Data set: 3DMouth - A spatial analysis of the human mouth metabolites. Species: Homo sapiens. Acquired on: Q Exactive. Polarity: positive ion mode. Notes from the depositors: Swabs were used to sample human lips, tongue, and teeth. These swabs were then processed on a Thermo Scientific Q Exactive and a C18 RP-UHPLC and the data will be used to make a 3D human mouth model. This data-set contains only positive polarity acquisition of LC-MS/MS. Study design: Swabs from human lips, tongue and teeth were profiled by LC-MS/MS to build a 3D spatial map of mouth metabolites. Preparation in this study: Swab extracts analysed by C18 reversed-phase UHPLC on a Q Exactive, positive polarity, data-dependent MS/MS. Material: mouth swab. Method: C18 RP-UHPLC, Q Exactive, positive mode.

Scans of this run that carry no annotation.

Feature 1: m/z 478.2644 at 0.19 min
strong [over 20%]: 155.0700 433.2061 434.2110 478.2642. medium [5 to 20%]: 111.0451 173.0832 217.1108 389.1888. weak [up to 5%]: 115.0660 156.0754 258.0131.

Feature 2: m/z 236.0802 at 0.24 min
strong [over 20%]: 155.0701 169.9327 183.9121 201.9223 203.9380 213.9224 236.0803. medium [5 to 20%]: 111.0454 163.0275 173.0831 185.9301 214.0855 214.9263 219.9328 231.9333. weak [up to 5%]: 84.9607 87.0449 90.9776 129.0559 156.0746 193.0988 217.1079.

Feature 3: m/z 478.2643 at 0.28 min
strong [over 20%]: 114.0916 158.1174 176.1305 275.0444 434.1333. medium [5 to 20%]: 100.0761 202.1466 276.0526 289.2168 435.1452. weak [up to 5%]: 115.0963 155.0717 159.1228 177.1332 232.0302 275.0176 293.0604.

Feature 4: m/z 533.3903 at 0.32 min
strong [over 20%]: 114.0915 158.1174 245.1856 289.2117. medium [5 to 20%]: 115.0949 159.1209 246.1889 290.2149.

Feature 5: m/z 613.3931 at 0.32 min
strong [over 20%]: 114.0915 158.1173 289.2116. medium [5 to 20%]: 159.1208 290.2148.

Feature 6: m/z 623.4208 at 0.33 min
strong [over 20%]: 158.1174 289.2117. medium [5 to 20%]: 114.0915 159.1208 290.2149.

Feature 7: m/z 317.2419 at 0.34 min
strong [over 20%]: 114.0915 142.1225 158.1174 186.1486 317.2410. medium [5 to 20%]: 115.0948 159.1208 187.1521. weak [up to 5%]: 100.0759 116.1070 123.0967 143.1261.

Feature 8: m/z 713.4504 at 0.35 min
strong [over 20%]: 176.1279 202.1435 289.2115. medium [5 to 20%]: 158.1173 177.1313. weak [up to 5%]: 114.0915 203.1468 290.2150 333.2377.

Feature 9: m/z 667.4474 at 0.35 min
strong [over 20%]: 158.1174 176.1279 202.1435 289.2116 333.2377. medium [5 to 20%]: 114.0915 177.1315 290.2150. weak [up to 5%]: 159.1210 203.1469 334.2411.

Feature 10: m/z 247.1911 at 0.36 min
strong [over 20%]: 114.0915 115.0948. medium [5 to 20%]: 116.0968 158.1173 159.1208 247.1910. weak [up to 5%]: 160.1225.

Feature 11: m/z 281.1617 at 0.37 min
strong [over 20%]: 114.0915 245.1856. medium [5 to 20%]: 158.1174 246.1889. weak [up to 5%]: 115.0949.

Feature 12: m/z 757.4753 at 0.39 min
strong [over 20%]: 176.1279 202.1466 289.2117. medium [5 to 20%]: 158.1174 177.1315 333.2384. weak [up to 5%]: 114.0916 203.1501 220.1575 290.2202.

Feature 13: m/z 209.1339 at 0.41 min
strong [over 20%]: 114.0915 155.0701 158.1174 173.0807 175.0864 192.0764 193.0969. medium [5 to 20%]: 83.0496 101.0600 111.0442 115.0948 129.0546 149.0708 174.0842 194.1004. weak [up to 5%]: 84.0813 103.0756 160.0629 167.1175 175.0512 176.0902 192.1127.

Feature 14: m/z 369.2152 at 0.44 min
strong [over 20%]: 114.0915 158.1173 176.1279 202.1434 238.1200 240.1169 289.2115. medium [5 to 20%]: 177.1339 194.0939 239.1232 245.1854 369.2148. weak [up to 5%]: 132.1032 153.1090 159.1223 167.1248 196.0934 203.1495 238.0863 290.2204.

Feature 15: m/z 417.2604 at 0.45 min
strong [over 20%]: 114.0915 158.1174 167.1226 173.0806 417.2588. medium [5 to 20%]: 111.0456 155.0701 159.1211 174.0867 329.1385. weak [up to 5%]: 101.0612 115.0961 129.0561 176.1302 289.2164.

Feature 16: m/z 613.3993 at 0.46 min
strong [over 20%]: 114.0914 158.1173 289.2115. medium [5 to 20%]: 159.1210 290.2152. weak [up to 5%]: 289.1669.

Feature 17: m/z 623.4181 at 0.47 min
strong [over 20%]: 158.1174 289.2117. medium [5 to 20%]: 114.0916 159.1232 290.2149.

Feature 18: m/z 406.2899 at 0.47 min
strong [over 20%]: 114.0915 158.1174 289.2116. medium [5 to 20%]: 159.1209 290.2148. weak [up to 5%]: 115.0963 155.0705 173.0832 289.1668 389.1872.

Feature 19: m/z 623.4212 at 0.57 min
strong [over 20%]: 114.0915 158.1175 289.2117. medium [5 to 20%]: 159.1212 290.2151. weak [up to 5%]: 289.1667.

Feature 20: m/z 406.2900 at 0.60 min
strong [over 20%]: 114.0915 158.1174 289.2116. medium [5 to 20%]: 159.1208 290.2149. weak [up to 5%]: 155.0705 289.1671 389.1798.

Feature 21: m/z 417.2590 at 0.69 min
strong [over 20%]: 114.0916 155.0724 158.1196 173.0807 192.0766 209.1065 417.2598. medium [5 to 20%]: 111.0455 129.0555 149.0723 159.1231 193.0820 210.1083 210.1257 217.1080 289.0428. weak [up to 5%]: 83.0505 115.0959 167.1246 174.0872 175.0535 193.0990.

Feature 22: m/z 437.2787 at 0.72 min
strong [over 20%]: 114.0915 158.1196 193.0969 231.0849. medium [5 to 20%]: 194.1008 231.0632 437.2765. weak [up to 5%]: 159.1228 214.0618 245.1900 291.0775 293.1408.

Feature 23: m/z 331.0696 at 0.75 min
strong [over 20%]: 185.0118 203.0224 221.0329 331.0695. medium [5 to 20%]: 159.0327 204.0258. weak [up to 5%]: 141.0221 158.1174 186.0152 222.0362.

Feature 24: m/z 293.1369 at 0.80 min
strong [over 20%]: 114.0915 293.1368. medium [5 to 20%]: 158.1174 183.0128. weak [up to 5%]: 84.9607 87.0451 115.0959 123.0930 133.1027 149.0723 155.0724 159.1226 161.1275 193.0997 222.0562 229.0354 237.0899 246.0965 249.0597 250.0667 265.0629 276.0329.

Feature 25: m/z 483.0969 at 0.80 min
strong [over 20%]: 183.0157 249.0598 275.0389 293.0495 337.0389 355.0500. medium [5 to 20%]: 184.0174 208.9955 227.0062 229.0338 231.0888 250.0618 276.0416 292.0593 293.0200 294.0516 311.0609 338.0422 356.0586. weak [up to 5%]: 158.1193 249.0359 277.0412.

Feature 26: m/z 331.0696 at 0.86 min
strong [over 20%]: 185.0118 203.0224 221.0329 331.0694. medium [5 to 20%]: 159.0327 204.0258. weak [up to 5%]: 141.0220 222.0363.

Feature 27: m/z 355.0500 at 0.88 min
strong [over 20%]: 183.0129 249.0607 275.0394 293.0502 294.0517. medium [5 to 20%]: 146.9796 165.0045 184.0143 208.9936 227.0056 229.0332 247.0439 250.0624 276.0463 295.0493 311.0656 337.0380 338.0466 355.0488. weak [up to 5%]: 133.1021 293.0116 339.0297.

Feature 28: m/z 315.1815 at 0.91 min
strong [over 20%]: 123.0918 167.1177 193.0970 255.0803 273.0908. medium [5 to 20%]: 106.0656 114.0915 122.0840 124.0953 149.0708 149.1073 158.1174 168.1213 175.0865 207.0439 229.1011 253.0916. weak [up to 5%]: 108.0685 194.1004 205.0553 216.1224 227.1123.

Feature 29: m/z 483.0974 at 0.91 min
strong [over 20%]: 183.0129 249.0598 275.0391 293.0494 337.0382 355.0498. medium [5 to 20%]: 158.1189 208.9948 229.0371 237.1267 238.1308 249.0366 250.0622 276.0448 293.0199 294.0519 311.0650 338.0462 356.0582. weak [up to 5%]: 114.0924 231.0873 295.0523.

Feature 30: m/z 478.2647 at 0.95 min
strong [over 20%]: 155.0720 158.1199 176.1281 203.0224 204.0294 221.0365 331.0704 332.0724 333.0793 433.2149. medium [5 to 20%]: 114.0925 114.9917 185.0141 202.1447 204.0114 222.0382 236.1052 388.8252. weak [up to 5%]: 99.8885 123.0930 135.9719.

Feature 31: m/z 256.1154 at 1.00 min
strong [over 20%]: 89.0613 133.0879 239.1532. medium [5 to 20%]: 114.0932 134.0912 140.0704 149.0729 151.0988 158.1563 174.1518 177.1151 239.1264 240.1564. weak [up to 5%]: 76.0769 90.0642 107.0717 123.1177 141.0292 156.1405 193.0984 195.1248 234.9550.

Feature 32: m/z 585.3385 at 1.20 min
strong [over 20%]: 114.0915 158.1175 219.0759 341.1604 585.3385. medium [5 to 20%]: 123.0933 159.1227 193.0970 245.1890 342.1694. weak [up to 5%]: 149.0722 220.0821 341.1223.

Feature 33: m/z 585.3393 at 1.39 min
strong [over 20%]: 114.0915 158.1174 219.0761 341.1603 585.3387. medium [5 to 20%]: 123.0918 149.0706 159.1207 193.0970 245.1858 342.1638. weak [up to 5%]: 115.0948 194.0997 220.0798.

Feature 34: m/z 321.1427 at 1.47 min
strong [over 20%]: 217.1068 321.1423. medium [5 to 20%]: 155.0702 173.0808. weak [up to 5%]: 83.0503 83.9223 101.0611 111.0444 114.0914 114.1289 115.0962 129.0549 158.1187 199.0990 261.1361.

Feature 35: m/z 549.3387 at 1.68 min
strong [over 20%]: 114.0915 158.1175 549.3384. medium [5 to 20%]: 159.1230.

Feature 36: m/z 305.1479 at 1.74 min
strong [over 20%]: 114.0916 158.1175 174.1125 202.1435 219.0762 289.2121. medium [5 to 20%]: 100.0772 112.0768 155.0722 193.1000 203.1491. weak [up to 5%]: 88.0771 89.0607 130.0872 145.0746 157.0856 173.0821 237.0909 253.8847 263.1053 263.9096 277.9853.

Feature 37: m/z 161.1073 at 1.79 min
strong [over 20%]: 139.9820 161.1071. medium [5 to 20%]: 116.9662. weak [up to 5%]: 80.9455 98.9559 106.0653 114.9711 115.9702 125.0601 133.0758 137.9868 138.9858 146.0836.

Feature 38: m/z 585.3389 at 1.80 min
strong [over 20%]: 114.0915 158.1175 193.0971 219.0763 305.1467 341.1605 585.3384. medium [5 to 20%]: 123.0917 149.0709 159.1210 245.1858 342.1628. weak [up to 5%]: 115.0950 220.0793.

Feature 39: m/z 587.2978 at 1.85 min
strong [over 20%]: 114.0916 158.1175 159.1211 305.1468 342.1634. medium [5 to 20%]: 115.0951 123.0918 149.0712 193.1001 194.1006 219.0765 220.0800 306.1505 341.1609 343.1672. weak [up to 5%]: 150.0765 160.1242 245.1890 246.1932 336.1481.

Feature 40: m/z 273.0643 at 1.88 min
strong [over 20%]: 114.0915 119.0017 163.0276 181.0381 273.0641. medium [5 to 20%]: 87.0445 100.9913 137.0121 142.1224 145.0168 155.0701 158.1175 164.0309 214.0585 255.0539 257.0642. weak [up to 5%]: 123.1169 149.0708 170.1539 188.0790 231.0855.

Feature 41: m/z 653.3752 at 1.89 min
strong [over 20%]: 114.0915 158.1174 175.0864 653.3748. medium [5 to 20%]: 155.0703 159.1209 193.0969. weak [up to 5%]: 115.0950 173.0812 176.0906 409.1957.

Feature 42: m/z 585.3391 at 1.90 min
strong [over 20%]: 114.0915 158.1174 193.0970 219.0761 341.1604 585.3386. medium [5 to 20%]: 123.0917 149.0709 159.1209 245.1855 342.1635. weak [up to 5%]: 115.0948 194.1005 220.0795.

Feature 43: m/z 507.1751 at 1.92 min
strong [over 20%]: 163.0276 273.0642 291.0747. medium [5 to 20%]: 181.0380 274.0672. weak [up to 5%]: 114.0915 119.0019 145.0172 292.0782 507.1757.

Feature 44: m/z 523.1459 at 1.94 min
strong [over 20%]: 179.0001 288.0286 289.0362. medium [5 to 20%]: 271.0259 273.0640 290.0392 291.0428. weak [up to 5%]: 116.9650 160.9914 257.0985 272.0328 288.1730 291.0789 306.0446 307.0512.

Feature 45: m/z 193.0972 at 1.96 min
strong [over 20%]: 135.0441 137.1140 149.0708 175.0865 193.1001. medium [5 to 20%]: 89.0611 106.0655 107.9614 121.0764 124.0758 149.1073 170.9754. weak [up to 5%]: 91.0242 114.0928 142.9781 147.0572 160.0655 169.9764 175.0510 176.0922 177.0681 184.0945.

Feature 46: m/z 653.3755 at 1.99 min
strong [over 20%]: 114.0916 158.1175 175.0865 653.3740. medium [5 to 20%]: 155.0703 159.1207 193.0972. weak [up to 5%]: 115.0960 173.0829 176.0913 219.1157 222.1633 409.2035.

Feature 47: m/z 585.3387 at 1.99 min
strong [over 20%]: 114.0915 158.1175 193.0970 219.0762 341.1604 585.3380. medium [5 to 20%]: 123.0918 149.0709 159.1210 245.1856 342.1637. weak [up to 5%]: 102.0916 115.0949 194.1008 220.0791.

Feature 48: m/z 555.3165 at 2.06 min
strong [over 20%]: 289.1519 290.1550. medium [5 to 20%]: 145.0735 189.0638 289.1212. weak [up to 5%]: 289.1085.

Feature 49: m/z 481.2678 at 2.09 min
strong [over 20%]: 114.0915 158.1175 193.0970 237.0867 481.2671. medium [5 to 20%]: 159.1211 238.0941 245.1856. weak [up to 5%]: 237.0645.

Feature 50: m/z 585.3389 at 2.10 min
strong [over 20%]: 114.0916 158.1175 193.0972 219.0761 341.1604 585.3403. medium [5 to 20%]: 123.0933 149.0728 159.1229 342.1693. weak [up to 5%]: 194.1026 220.0827 245.1893 535.8121.

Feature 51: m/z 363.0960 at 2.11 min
strong [over 20%]: 163.0276 273.0642 291.0748. medium [5 to 20%]: 119.0017 145.0171 181.0381 255.0536 274.0676 317.0904. weak [up to 5%]: 100.9913 137.0120 164.0310 292.0779 318.0938.

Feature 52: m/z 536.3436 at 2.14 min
strong [over 20%]: 114.0916 158.1175 219.0763 292.1653 536.3439. medium [5 to 20%]: 159.1212 220.0796 245.1855 293.1684. weak [up to 5%]: 115.0949 175.0498 463.2523.

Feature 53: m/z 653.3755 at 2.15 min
strong [over 20%]: 114.0916 158.1175 175.0864 653.3751. medium [5 to 20%]: 155.0702 159.1209 409.1961. weak [up to 5%]: 111.0444 115.0949 173.0809 176.0903 193.0972 219.1122 303.1342.

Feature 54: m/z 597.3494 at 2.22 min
strong [over 20%]: 114.0916 158.1174 219.0763 237.0868 353.1699 597.3488. medium [5 to 20%]: 159.1210 245.1858 277.1180. weak [up to 5%]: 102.0914 115.0949 175.0503 193.0608 193.0964 220.0803 238.0895 354.1734.

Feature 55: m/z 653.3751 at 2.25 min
strong [over 20%]: 114.0916 158.1175 175.0865 653.3746. medium [5 to 20%]: 155.0700 159.1209 409.1956. weak [up to 5%]: 111.0454 115.0957 173.0806 176.0920 193.0972 303.1397.

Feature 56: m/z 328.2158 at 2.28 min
strong [over 20%]: 103.0757 147.1014 265.1463. medium [5 to 20%]: 104.0803 114.0915 123.0918 149.0709 158.1174 167.0813 193.0970 194.1004 207.1127 215.1749 241.1096 283.1651. weak [up to 5%]: 117.0925 147.0470 148.1051 175.0890 211.1078 251.1384 266.1498.

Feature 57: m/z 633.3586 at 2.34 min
strong [over 20%]: 114.0915 155.0701 158.1174 633.3582. medium [5 to 20%]: 159.1208 173.0805 389.1799. weak [up to 5%]: 111.0442 115.0948 217.1065 390.1836.

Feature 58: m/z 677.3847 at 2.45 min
strong [over 20%]: 114.0915 155.0701 158.1174 677.3846. medium [5 to 20%]: 159.1210 173.0808 433.2063. weak [up to 5%]: 111.0442 115.0949 156.0738 217.1070 389.1806.

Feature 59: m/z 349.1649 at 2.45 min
strong [over 20%]: 349.1649. medium [5 to 20%]: 213.1095. weak [up to 5%]: 169.0834 214.1127 307.1183 331.1542 332.1571.

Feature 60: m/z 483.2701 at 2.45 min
strong [over 20%]: 167.0813. medium [5 to 20%]: 83.0860 149.0708 168.0849 249.1594. weak [up to 5%]: 121.0761 123.0917 193.0969 250.1625.
